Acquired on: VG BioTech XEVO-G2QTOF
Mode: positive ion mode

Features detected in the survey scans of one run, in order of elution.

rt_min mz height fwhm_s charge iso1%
9.19 94.048 1.8e2 2 - -
9.19 297.240 1.7e2 4 - -
9.19 153.127 1.6e2 4 - -
9.19 102.033 1.6e2 3 - -
9.19 99.512 1.2e2 4 - -
9.19 113.098 1.2e2 4 - -
9.19 182.963 1.5e2 6 - -
9.20 147.930 1.5e2 6 - -
9.21 449.114 1.2e2 8 - -
9.21 451.162 1.2e2 1 - -
9.21 279.233 3.2e2 6 - -
9.21 186.982 3.2e2 2 - -
9.21 223.987 2.0e2 3 - -
9.21 140.995 1.8e2 5 - -
9.21 381.084 1.3e2 1 - -
9.21 132.531 1.3e2 1 - -
9.22 190.957 1.4e2 2 - -
9.22 224.166 3.2e2 2 - -
9.22 158.960 2.5e2 5 - -
9.22 255.230 1.7e2 7 - -
9.23 148.060 2.1e2 3 - -
9.23 335.197 1.9e2 1 - -
9.23 297.243 1.4e2 1 - -
9.23 188.956 1.7e2 3 - -
9.24 163.040 2.9e2 2 - -
9.25 141.980 2.1e2 2 - -
9.25 176.096 1.3e2 4 - -
9.25 169.979 1.2e2 3 - -
9.25 131.532 1.3e2 3 - -
9.25 153.130 1.5e2 3 - -
9.26 113.016 2.0e2 2 - -
9.26 91.503 3.1e2 1 - -
9.26 158.961 2.2e2 3 - -
9.26 335.196 1.3e2 2 - -
9.27 223.986 1.9e2 1 - -
9.27 311.260 1.8e2 2 - -
9.27 140.998 1.3e2 1 - -
9.27 381.076 1.2e2 1 - -
9.28 478.293 3.9e2 5 1 28
9.28 160.986 1.4e2 2 - -
9.28 176.094 1.2e2 1 - -
9.28 158.965 1.3e2 5 - -
9.29 109.521 1.2e2 3 - -
9.29 149.929 1.6e2 3 - -
9.29 156.996 1.7e2 3 - -
9.29 171.146 1.2e2 2 - -
9.30 130.048 2.6e2 1 - -
9.30 224.166 2.2e2 2 - -
9.30 190.957 1.8e2 6 - -
9.31 131.531 1.4e2 7 - -
9.31 188.956 1.2e2 4 - -
9.31 142.122 1.8e2 5 - -
9.31 241.215 1.4e2 2 - -
9.31 101.073 1.4e2 2 - -
9.31 256.919 1.3e2 2 - -
9.32 255.232 1.7e2 2 - -
9.32 158.958 2.4e2 5 - -
9.32 381.080 1.2e2 2 - -
9.33 110.019 1.8e2 2 - -
9.33 149.933 1.6e2 1 - -
9.33 326.377 1.2e2 4 - -
9.33 113.017 3.8e2 4 - -
9.33 163.040 2.5e2 4 - -
9.33 279.228 1.8e2 5 - -
9.34 90.508 3.9e2 4 - -
9.37 297.245 1.7e2 5 - -
9.37 141.980 1.7e2 2 - -
9.37 156.987 1.6e2 5 - -
9.37 284.908 1.2e2 2 - -
9.37 255.230 2.6e2 2 - -
9.37 165.980 1.2e2 3 - -
9.38 131.533 1.9e2 11 - -
9.38 163.037 2.7e2 2 - -
9.38 188.958 1.4e2 3 - -
9.39 91.502 1.9e2 5 - -
9.39 353.267 1.5e2 4 - -
9.39 279.236 1.8e2 2 - -
9.39 142.993 1.2e2 1 - -
9.39 132.531 1.2e2 5 - -
9.39 91.503 2.0e2 3 - -
9.40 297.237 1.3e2 2 - -
9.41 158.961 2.4e2 3 - -
9.41 281.251 1.7e2 2 - -
9.41 180.003 1.4e2 2 - -
9.41 148.059 1.6e2 3 - -
9.41 255.235 1.2e2 1 - -
9.43 281.246 2.3e2 4 - -
9.43 128.107 1.4e2 2 - -
9.43 142.121 1.3e2 3 - -
9.44 279.232 3.1e2 2 - -
9.45 147.931 1.5e2 5 - -
9.45 112.518 4.0e2 1 - -
9.46 279.227 2.6e2 2 - -
9.46 141.983 2.4e2 6 - -
9.46 255.232 1.9e2 4 - -
9.46 142.122 1.7e2 6 - -
9.46 195.993 1.5e2 4 - -
9.46 148.064 1.3e2 1 - -
9.47 188.954 1.5e2 5 - -
9.47 142.989 1.2e2 2 - -
9.47 158.987 1.4e2 2 - -
9.48 163.040 2.6e2 5 - -
9.48 160.982 1.2e2 2 - -
9.48 158.960 2.1e2 2 - -
9.48 255.243 1.3e2 1 - -
9.48 171.151 2.1e2 1 - -
9.49 188.961 1.6e2 3 - -
9.50 279.231 2.3e2 2 - -
9.50 297.241 1.4e2 3 - -
9.50 110.020 2.1e2 2 - -
9.50 224.164 2.0e2 8 - -
9.50 130.049 2.9e2 5 - -
9.50 190.956 1.3e2 3 - -
9.51 223.987 1.2e2 4 - -
9.53 94.044 2.0e2 3 - -
9.55 142.120 1.2e2 5 - -
9.55 91.505 2.7e2 4 - -
9.56 281.251 2.6e2 2 - -
9.57 163.038 3.4e2 1 - -
9.57 153.126 1.8e2 2 - -
9.57 255.231 3.2e2 4 - -
9.58 354.405 2.7e2 2 - -
9.58 91.009 1.5e2 1 - -
9.58 169.974 1.2e2 2 - -
9.58 283.264 1.6e2 2 - -
9.59 158.988 1.2e2 3 - -
9.59 284.912 2.0e2 6 - -
9.59 156.992 1.8e2 1 - -
9.60 188.956 1.8e2 2 - -
9.60 224.162 1.6e2 2 - -
9.61 140.994 2.4e2 3 - -
9.61 149.931 1.7e2 2 - -
9.61 147.930 1.7e2 3 - -
9.62 148.060 2.6e2 5 - -
9.62 342.298 1.2e2 2 - -
9.62 160.983 1.4e2 2 - -
9.62 156.989 2.6e2 3 - -
9.64 139.991 3.0e2 3 - -
9.64 188.959 1.8e2 1 - -
9.64 171.150 1.4e2 5 - -
9.64 140.993 2.3e2 2 - -
9.64 297.241 2.1e2 4 - -
9.64 279.233 3.0e2 2 - -
9.64 113.101 1.6e2 1 - -
9.65 94.044 1.3e2 5 - -
9.65 163.039 3.2e2 3 - -
9.66 131.534 2.2e2 4 - -
9.66 149.931 1.6e2 2 - -
9.66 195.993 1.3e2 4 - -
9.66 381.077 1.6e2 2 - -
9.66 140.995 1.8e2 1 - -
9.67 156.991 1.9e2 1 - -
9.68 101.071 1.5e2 4 - -
9.71 110.020 2.0e2 4 - -
9.72 148.060 2.5e2 5 - -
9.72 91.502 2.4e2 5 - -
9.72 142.121 2.4e2 3 - -
9.72 283.261 1.8e2 2 - -
9.72 140.991 1.8e2 3 - -
9.72 91.006 1.3e2 3 - -
9.73 113.017 3.9e2 1 - -
9.73 224.163 2.8e2 7 - -
9.73 281.248 2.0e2 5 - -
9.73 130.049 1.8e2 4 - -
9.74 255.232 3.6e2 5 - -
9.74 279.233 2.0e2 1 - -
9.74 284.911 1.7e2 3 - -
9.75 158.964 1.7e2 4 - -
9.75 141.981 1.6e2 1 - -
9.75 188.955 1.5e2 5 - -
9.76 188.958 2.2e2 3 - -
9.76 195.991 1.5e2 2 - -
9.76 130.046 2.6e2 1 - -
9.76 131.533 3.3e2 1 - -
9.76 112.518 3.2e2 7 - -
9.76 279.230 2.2e2 1 - -
9.77 130.052 2.1e2 1 - -
9.77 182.962 1.6e2 2 - -
9.77 128.106 1.4e2 1 - -
9.78 158.960 1.8e2 10 - -
9.78 148.059 2.4e2 1 - -
9.78 160.098 1.4e2 3 - -
9.78 110.019 1.8e2 2 - -
9.78 101.070 1.6e2 2 - -
9.78 190.956 1.4e2 3 - -
9.79 143.958 1.4e2 5 - -
9.79 284.909 1.6e2 1 - -
9.80 141.983 3.5e2 6 - -
9.80 132.531 1.5e2 2 - -
9.80 142.124 1.4e2 3 - -
9.80 190.961 1.4e2 1 - -
9.81 163.040 2.4e2 3 - -
9.81 160.095 1.5e2 9 - -
9.81 91.505 2.1e2 2 - -
9.82 224.163 2.5e2 5 - -
9.82 496.345 2.2e2 2 - -
9.82 281.245 1.9e2 2 - -
9.82 171.147 1.6e2 1 - -
9.82 449.109 1.5e2 4 - -
9.83 255.231 3.4e2 6 - -
